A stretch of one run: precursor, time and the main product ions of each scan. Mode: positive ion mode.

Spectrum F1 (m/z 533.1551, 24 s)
381.073=70,363.099=82,363.057=53,362.097=999,353.091=462,344.086=159,332.085=44,323.075=29,321.050=117,281.070=217,279.038=119,272.064=416,263.060=261,261.028=60,251.056=44,242.056=34,237.028=29,219.018=38,200.043=283,191.039=387,182.033=206,170.034=29

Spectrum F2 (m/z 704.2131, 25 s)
366.109=71,365.105=999,363.100=33,362.096=409,353.091=67,343.124=17,326.114=10,325.113=54,281.070=25,272.064=30,263.059=17,204.086=20,164.062=13,163.060=154,145.049=59,127.039=11

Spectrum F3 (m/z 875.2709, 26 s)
534.154=22,533.656=59,533.155=128,364.100=21,363.100=82,362.097=999,353.090=39,281.072=17

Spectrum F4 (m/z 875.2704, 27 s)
534.156=20,533.659=50,533.154=129,364.095=18,363.097=77,362.097=999,353.091=40,281.072=13,272.067=12

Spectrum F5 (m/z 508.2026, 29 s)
365.104=142,349.104=18,298.106=21,219.062=35,209.050=19,204.087=25,191.036=34,173.032=25,167.088=48,166.085=746,164.090=18,163.057=31,149.062=25,138.051=33,131.047=76,127.036=19,121.082=87,120.080=999,119.852=19,116.974=21,103.055=36,80.051=27

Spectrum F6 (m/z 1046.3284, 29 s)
704.212=11,535.151=27,534.665=11,534.156=63,533.657=220,533.155=429,366.135=25,366.113=22,365.105=154,364.093=23,363.100=76,362.098=999,360.150=17,343.121=14,325.112=65,163.059=39

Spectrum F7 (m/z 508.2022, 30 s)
365.107=192,362.089=21,347.090=39,191.038=31,168.098=21,168.064=21,167.087=49,166.116=32,166.085=911,163.055=29,149.086=29,149.059=132,145.047=24,138.055=53,131.048=42,121.086=56,120.104=44,120.080=999,120.055=21,107.050=24,103.053=46,83.012=22

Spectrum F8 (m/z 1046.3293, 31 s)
535.153=14,534.657=18,534.159=59,533.656=183,533.154=440,366.138=18,366.107=23,365.105=134,364.100=37,363.098=77,362.096=999,353.091=11,343.120=43,325.110=65,204.087=10,163.059=46

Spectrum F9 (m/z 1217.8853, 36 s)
877.305=22,876.297=61,704.723=52,704.216=88,702.227=25,535.148=20,534.662=37,534.156=151,533.655=224,533.156=719,512.195=32,381.083=22,367.147=21,366.142=42,365.102=81,363.098=106,362.096=999,360.152=28,343.123=86,325.115=76,204.086=45,163.060=58

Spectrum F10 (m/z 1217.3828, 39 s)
877.297=19,876.294=62,709.196=22,706.222=19,704.711=72,704.210=141,534.158=107,533.656=300,533.153=726,387.096=22,366.143=60,365.103=82,364.096=36,363.103=53,362.097=999,361.151=40,360.150=20,344.128=21,343.126=101,325.115=65,204.088=27,163.061=52

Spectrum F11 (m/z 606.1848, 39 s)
435.125=329,381.065=65,365.107=180,363.103=103,362.098=999,353.098=233,321.047=181,305.072=105,281.086=64,280.041=67,279.036=80,273.074=74,272.065=268,264.073=222,263.060=168,227.049=65,225.039=65,223.043=74,211.038=78,209.053=70,200.043=395,191.039=144

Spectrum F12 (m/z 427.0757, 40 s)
362.098=91,321.048=83,307.034=98,297.043=83,280.042=106,279.037=999,261.029=676,237.026=135,219.017=211,214.002=94,213.009=123,207.018=194,203.024=211,201.006=200,192.070=77,189.009=270,185.015=155,179.024=151,177.003=110,170.996=293,161.009=153,98.976=85

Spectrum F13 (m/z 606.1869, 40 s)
435.121=204,366.125=57,365.108=129,363.095=92,362.096=999,353.089=359,335.069=62,323.080=101,297.048=65,281.065=73,273.082=56,272.062=274,271.077=58,264.086=131,264.062=76,263.057=166,212.043=68,186.032=63,183.041=84,182.035=75,169.037=69,161.041=90

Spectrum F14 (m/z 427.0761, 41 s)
307.035=68,297.047=84,281.076=52,279.040=999,278.005=60,276.027=63,262.029=90,261.027=835,237.028=75,219.016=250,213.004=48,203.017=90,201.005=174,195.017=156,194.997=63,189.006=156,179.030=48,177.006=116,170.997=297,158.990=72,154.992=46,98.973=48

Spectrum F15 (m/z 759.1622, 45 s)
604.146=220,603.146=429,543.119=110,485.108=115,484.104=364,483.163=86,483.099=999,437.058=106,435.056=395,429.989=83,420.028=84,419.046=189,417.050=290,393.065=79,365.100=109,322.054=119,321.051=656,280.039=84,279.036=558,278.002=98,261.033=268,231.021=82

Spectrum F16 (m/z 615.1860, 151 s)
582.028=46,525.578=37,505.589=40,465.954=50,390.394=40,372.707=43,338.103=214,337.987=38,337.104=999,336.106=51,332.829=43,324.969=49,315.139=42,302.068=40,301.069=281,293.946=43,279.103=40,258.084=41,242.033=42,177.009=37,159.007=42,124.088=73

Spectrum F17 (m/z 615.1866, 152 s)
610.378=27,567.271=33,531.974=27,488.951=47,476.406=34,462.992=25,450.881=30,449.984=32,435.327=30,422.962=43,409.007=29,403.007=25,350.873=32,339.109=40,338.110=218,337.105=999,301.075=249,280.092=48,251.031=30,231.088=25,190.002=25

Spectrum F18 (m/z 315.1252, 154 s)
306.897=53,305.020=48,278.978=69,272.003=47,259.042=59,238.891=66,222.095=67,216.996=61,214.043=59,210.959=80,210.921=49,197.009=85,179.049=48,178.992=52,165.040=48,157.006=47,155.972=64,150.064=54,149.059=999,124.966=57,105.034=658

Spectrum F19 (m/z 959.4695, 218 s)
863.678=20,859.163=35,858.901=63,858.655=43,858.407=46,830.633=25,830.392=37,787.869=25,729.354=21,715.989=29,672.304=22,385.249=83,288.183=23,287.177=165,286.175=999,215.140=21,212.146=21,211.141=214,189.124=64,184.154=50,183.149=243,86.095=20

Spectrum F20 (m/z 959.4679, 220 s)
859.397=108,858.894=82,858.390=69,844.912=64,827.391=62,825.883=79,800.530=69,740.400=68,729.339=71,718.253=60,672.957=64,643.948=93,615.949=103,540.490=60,287.184=101,286.178=999,211.143=135,189.122=62,184.152=66,183.149=178,143.120=69,142.083=64

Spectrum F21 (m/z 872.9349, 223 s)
622.039=66,522.293=103,514.309=65,428.217=70,357.178=74,356.201=68,287.178=275,286.177=999,245.096=119,244.092=140,240.130=125,211.144=405,190.128=84,189.125=71,185.128=165,183.149=328,157.133=585,129.104=133,102.057=76,101.072=101,86.094=134,84.043=78

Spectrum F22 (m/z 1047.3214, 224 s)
1038.501=92,995.040=78,969.692=71,938.794=98,932.261=61,916.936=92,737.835=73,692.839=80,647.866=65,578.784=66,496.375=64,425.167=66,403.238=71,365.112=62,288.170=80,287.180=279,286.175=999,246.106=75,211.141=244,189.127=76,183.147=434,86.104=94

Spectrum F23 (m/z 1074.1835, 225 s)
1011.485=37,979.146=81,978.780=41,946.089=44,941.435=38,940.090=38,904.365=45,902.060=49,896.394=55,862.716=36,845.787=39,806.390=40,644.008=47,494.737=39,386.241=39,287.177=110,286.175=999,212.142=44,211.144=122,189.123=89,183.148=61,86.096=42

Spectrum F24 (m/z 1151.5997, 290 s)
777.466=253,776.458=303,682.866=246,682.369=237,677.400=253,584.309=456,578.300=282,473.242=467,453.251=324,410.239=494,367.228=318,344.202=244,340.159=490,318.146=258,282.184=348,268.166=237,244.164=263,226.118=999,217.135=237,211.144=496,183.148=549,136.075=253

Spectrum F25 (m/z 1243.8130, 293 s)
1168.620=403,1167.617=371,776.463=477,683.376=480,682.876=537,682.368=680,584.306=514,578.302=445,566.333=702,480.319=377,465.213=417,453.248=406,410.244=690,367.231=403,340.188=381,340.164=413,318.145=529,282.188=385,226.119=999,211.144=681,183.151=420,169.097=473

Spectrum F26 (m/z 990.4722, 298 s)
862.473=114,640.378=123,625.375=140,624.368=224,578.299=128,511.289=201,507.223=113,453.243=119,452.283=129,436.259=296,396.222=132,354.173=122,339.202=158,323.172=194,268.165=112,245.129=128,226.119=999,212.143=133,211.144=444,198.124=290,183.147=411,138.057=116

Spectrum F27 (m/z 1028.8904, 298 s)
640.371=119,624.370=132,596.371=137,552.309=117,522.291=137,511.284=107,453.246=140,436.253=182,388.160=117,354.181=161,340.166=123,323.171=229,309.159=106,257.123=131,233.129=140,228.132=136,226.117=999,211.144=300,198.124=230,183.148=228,169.132=135,129.101=129

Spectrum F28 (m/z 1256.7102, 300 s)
1059.637=133,624.372=300,578.291=155,515.770=169,511.292=194,473.239=159,436.255=206,410.244=225,367.233=141,327.164=240,326.182=135,323.167=143,318.138=131,268.162=227,260.106=145,227.118=245,226.117=999,217.135=168,211.146=438,198.123=221,183.149=363,169.132=214

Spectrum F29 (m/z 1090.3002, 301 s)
776.464=123,624.374=143,598.306=141,572.320=118,566.331=174,511.284=147,473.237=241,453.243=204,436.257=298,410.240=186,354.175=122,344.192=145,323.170=154,268.165=192,227.122=135,226.154=151,226.118=999,211.144=490,198.122=228,197.127=122,183.148=584,136.075=175

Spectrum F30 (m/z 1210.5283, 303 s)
1143.642=242,697.369=170,578.301=154,566.326=168,550.347=176,511.289=159,473.241=207,453.242=269,436.256=383,340.160=207,339.199=170,327.166=183,323.169=328,282.183=184,268.166=393,245.129=183,227.119=203,226.118=999,211.142=340,198.129=191,197.126=149,183.147=502

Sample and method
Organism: Homo sapiens
Mass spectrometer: maXis
Material: breast milk
Extract: methanol-water (4:1)
Method: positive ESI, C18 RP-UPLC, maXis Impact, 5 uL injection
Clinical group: healthy
Repository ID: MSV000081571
